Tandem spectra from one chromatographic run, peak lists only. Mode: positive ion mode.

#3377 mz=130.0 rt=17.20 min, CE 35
ions = [(83.8, 307), (101.9, 7), (111.8, 6), (129.8, 999)]

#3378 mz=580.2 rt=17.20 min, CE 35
ions = [(178.9, 220), (232.9, 45), (273.0, 50), (308.0, 999), (450.9, 115), (505.1, 25)]

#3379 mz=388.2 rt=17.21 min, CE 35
ions = [(127.0, 68), (144.9, 25), (189.0, 60), (212.9, 234), (230.9, 550), (248.2, 75), (249.0, 231), (266.0, 67), (317.1, 65), (325.0, 22), (334.9, 999), (352.8, 299), (371.0, 23)]

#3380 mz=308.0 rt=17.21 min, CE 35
ions = [(178.9, 57), (180.0, 44), (201.9, 144), (207.9, 27), (209.0, 66), (237.9, 21), (243.9, 518), (244.9, 84), (265.9, 379), (279.9, 956), (281.0, 22), (290.0, 79), (291.0, 42), (307.9, 999)]

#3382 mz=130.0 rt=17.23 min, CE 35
ions = [(83.8, 317), (101.9, 11), (129.9, 999)]

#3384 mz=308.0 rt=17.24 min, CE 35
ions = [(178.9, 37), (201.9, 135), (208.0, 49), (209.0, 50), (243.9, 482), (244.9, 91), (265.8, 410), (272.0, 20), (279.9, 999), (280.8, 26), (290.2, 99), (307.9, 994)]

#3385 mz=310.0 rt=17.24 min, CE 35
ions = [(114.0, 42), (201.9, 43), (203.9, 94), (208.1, 22), (209.0, 29), (243.9, 121), (245.3, 35), (245.9, 331), (247.0, 39), (267.9, 403), (273.1, 30), (281.9, 999), (291.9, 100), (293.0, 22), (309.9, 965)]

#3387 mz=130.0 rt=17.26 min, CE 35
ions = [(83.8, 305), (102.0, 6), (129.8, 999)]

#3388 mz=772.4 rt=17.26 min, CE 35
ions = [(592.4, 147), (754.3, 999)]

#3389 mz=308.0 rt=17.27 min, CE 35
ions = [(174.9, 32), (178.8, 36), (201.9, 136), (208.0, 28), (209.1, 57), (223.0, 21), (243.9, 565), (245.0, 121), (265.8, 435), (279.9, 913), (280.8, 25), (290.1, 113), (290.9, 33), (307.9, 999)]

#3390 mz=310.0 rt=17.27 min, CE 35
ions = [(113.9, 42), (177.0, 28), (201.8, 47), (203.9, 92), (209.0, 22), (209.9, 23), (210.9, 28), (243.9, 155), (244.9, 24), (245.9, 341), (247.0, 40), (267.9, 374), (269.0, 31), (282.0, 960), (291.9, 116), (301.0, 32), (309.9, 999)]

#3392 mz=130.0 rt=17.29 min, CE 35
ions = [(83.8, 314), (101.9, 8), (129.8, 999)]

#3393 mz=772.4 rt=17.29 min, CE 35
ions = [(592.4, 144), (754.4, 999)]

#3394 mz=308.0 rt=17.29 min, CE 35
ions = [(174.8, 20), (178.9, 73), (202.0, 145), (207.9, 43), (209.1, 38), (244.0, 572), (245.0, 92), (265.9, 414), (279.9, 984), (281.0, 30), (290.1, 97), (307.9, 999)]

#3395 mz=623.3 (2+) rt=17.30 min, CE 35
ions = [(194.7, 32), (267.5, 20), (294.3, 35), (295.1, 112), (324.8, 102), (411.2, 299), (412.3, 32), (413.1, 63), (436.0, 36), (437.8, 49), (452.7, 21), (456.7, 72), (591.6, 39), (605.5, 44), (606.4, 60), (610.4, 314), (623.5, 58), (754.6, 59), (772.3, 999), (773.0, 39)]

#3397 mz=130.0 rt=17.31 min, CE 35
ions = [(83.8, 321), (102.0, 9), (112.0, 7), (129.8, 999)]

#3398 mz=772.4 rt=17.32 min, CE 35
ions = [(592.4, 145), (754.4, 999)]

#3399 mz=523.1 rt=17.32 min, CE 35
ions = [(234.0, 42), (251.0, 999), (273.0, 90), (393.9, 20)]

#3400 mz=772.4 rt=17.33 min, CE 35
ions = [(592.4, 25), (593.4, 120), (755.4, 999)]

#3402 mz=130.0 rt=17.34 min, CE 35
ions = [(83.8, 329), (101.9, 8), (129.8, 999)]

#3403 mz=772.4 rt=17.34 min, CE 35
ions = [(592.4, 143), (754.3, 999)]

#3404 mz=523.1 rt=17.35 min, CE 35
ions = [(188.0, 21), (234.0, 41), (250.9, 999), (272.9, 96), (393.8, 27)]

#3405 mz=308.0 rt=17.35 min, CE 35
ions = [(174.9, 27), (178.9, 40), (201.9, 149), (208.0, 40), (209.0, 40), (244.0, 564), (244.9, 86), (265.8, 390), (279.9, 997), (281.0, 29), (289.9, 80), (291.0, 32), (308.0, 999)]

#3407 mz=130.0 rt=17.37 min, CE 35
ions = [(83.8, 308), (101.9, 8), (129.8, 999)]

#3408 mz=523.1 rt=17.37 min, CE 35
ions = [(234.0, 36), (251.0, 999), (273.0, 99), (393.9, 29)]

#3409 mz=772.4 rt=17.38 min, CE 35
ions = [(592.4, 138), (754.3, 999)]

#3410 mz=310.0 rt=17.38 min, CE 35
ions = [(113.8, 38), (178.9, 27), (202.0, 25), (203.9, 86), (208.0, 24), (239.9, 21), (244.0, 176), (245.2, 36), (246.0, 283), (247.1, 30), (267.9, 368), (281.9, 881), (291.2, 23), (292.1, 109), (293.2, 29), (300.8, 22), (310.0, 999)]

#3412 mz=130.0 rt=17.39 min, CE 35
ions = [(83.9, 309), (101.9, 6), (129.8, 999)]

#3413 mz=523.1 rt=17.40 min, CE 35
ions = [(187.9, 21), (234.0, 34), (250.9, 999), (272.9, 87)]

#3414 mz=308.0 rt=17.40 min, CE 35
ions = [(179.0, 30), (202.0, 126), (208.1, 39), (209.1, 39), (243.9, 532), (245.0, 71), (265.9, 376), (279.9, 903), (290.0, 86), (307.9, 999)]

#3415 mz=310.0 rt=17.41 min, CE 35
ions = [(114.0, 31), (176.7, 25), (201.8, 60), (204.0, 86), (208.0, 29), (209.1, 23), (244.0, 136), (245.9, 376), (247.0, 40), (267.9, 351), (282.0, 999), (291.9, 139), (293.1, 50), (300.8, 24), (309.9, 967)]

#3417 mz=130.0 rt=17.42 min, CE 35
ions = [(83.8, 330), (101.9, 11), (111.9, 7), (129.8, 999)]

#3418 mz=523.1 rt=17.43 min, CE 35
ions = [(233.9, 36), (250.9, 999), (273.0, 93), (393.8, 27)]

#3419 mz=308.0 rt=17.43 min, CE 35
ions = [(174.7, 20), (179.0, 34), (201.8, 150), (208.0, 36), (209.0, 44), (216.0, 21), (244.0, 503), (245.0, 87), (262.9, 25), (265.8, 447), (279.9, 987), (280.9, 21), (290.0, 90), (291.1, 29), (307.9, 999)]

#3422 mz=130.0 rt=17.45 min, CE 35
ions = [(83.8, 305), (101.9, 8), (129.8, 999)]

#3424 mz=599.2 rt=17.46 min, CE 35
ions = [(461.0, 149), (479.0, 99), (485.1, 37), (515.0, 23), (527.1, 58), (545.1, 45), (563.1, 881), (581.0, 999)]

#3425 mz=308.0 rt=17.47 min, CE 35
ions = [(162.0, 26), (175.0, 23), (178.9, 23), (201.9, 123), (207.9, 32), (209.0, 50), (244.0, 546), (244.9, 91), (265.8, 381), (280.0, 975), (290.1, 104), (291.1, 25), (307.9, 999)]

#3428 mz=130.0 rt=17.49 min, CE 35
ions = [(83.8, 301), (101.9, 8), (111.9, 7), (129.9, 999)]

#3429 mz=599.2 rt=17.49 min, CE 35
ions = [(461.1, 147), (478.9, 96), (485.0, 33), (515.0, 25), (527.0, 74), (545.1, 59), (563.0, 919), (580.4, 54), (581.1, 999)]

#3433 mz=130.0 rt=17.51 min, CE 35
ions = [(83.8, 300), (101.9, 8), (129.8, 999)]

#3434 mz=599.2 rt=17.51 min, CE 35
ions = [(419.1, 23), (461.1, 114), (479.1, 104), (484.9, 37), (527.0, 70), (545.0, 59), (563.1, 901), (580.4, 96), (581.0, 999)]

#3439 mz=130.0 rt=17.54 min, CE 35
ions = [(83.8, 302), (101.9, 10), (129.9, 999)]

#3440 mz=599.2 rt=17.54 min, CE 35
ions = [(461.1, 178), (479.0, 63), (515.0, 28), (527.0, 54), (544.9, 45), (563.0, 861), (581.0, 999)]

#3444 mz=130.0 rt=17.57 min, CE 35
ions = [(83.8, 324), (129.8, 999)]

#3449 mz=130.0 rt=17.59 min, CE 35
ions = [(83.8, 324), (102.0, 10), (129.8, 999)]

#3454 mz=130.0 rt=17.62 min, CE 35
ions = [(83.8, 311), (101.9, 9), (129.8, 999)]

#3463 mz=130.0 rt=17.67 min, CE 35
ions = [(83.8, 309), (101.9, 8), (129.8, 999)]

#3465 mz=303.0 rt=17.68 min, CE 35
ions = [(109.1, 11), (115.0, 8), (123.0, 13), (152.9, 13), (178.7, 28), (182.0, 420), (196.9, 16), (213.9, 23), (238.9, 10), (243.0, 11), (247.3, 12), (257.1, 129), (258.0, 60), (259.0, 33), (261.1, 9), (267.1, 9), (268.2, 11), (269.0, 9), (274.9, 13), (285.1, 153), (286.1, 191), (294.2, 13), (303.0, 999)]

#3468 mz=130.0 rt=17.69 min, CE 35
ions = [(83.8, 308), (101.9, 9), (129.8, 999)]

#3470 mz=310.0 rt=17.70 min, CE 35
ions = [(113.9, 34), (201.9, 60), (203.9, 87), (209.0, 40), (244.0, 213), (245.8, 386), (247.0, 49), (264.1, 21), (267.9, 400), (281.9, 999), (292.1, 102), (293.0, 22), (300.7, 23), (309.9, 978)]

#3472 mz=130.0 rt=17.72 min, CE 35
ions = [(83.8, 310), (101.9, 9), (129.8, 999)]

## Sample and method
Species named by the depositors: Solanum lycopersicum
Instrument: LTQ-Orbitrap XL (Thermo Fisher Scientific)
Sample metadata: isolate: KTP001; dev stage: stage 4 fruit; tissue: fruit; organism: Solanum lycopersicum
Study: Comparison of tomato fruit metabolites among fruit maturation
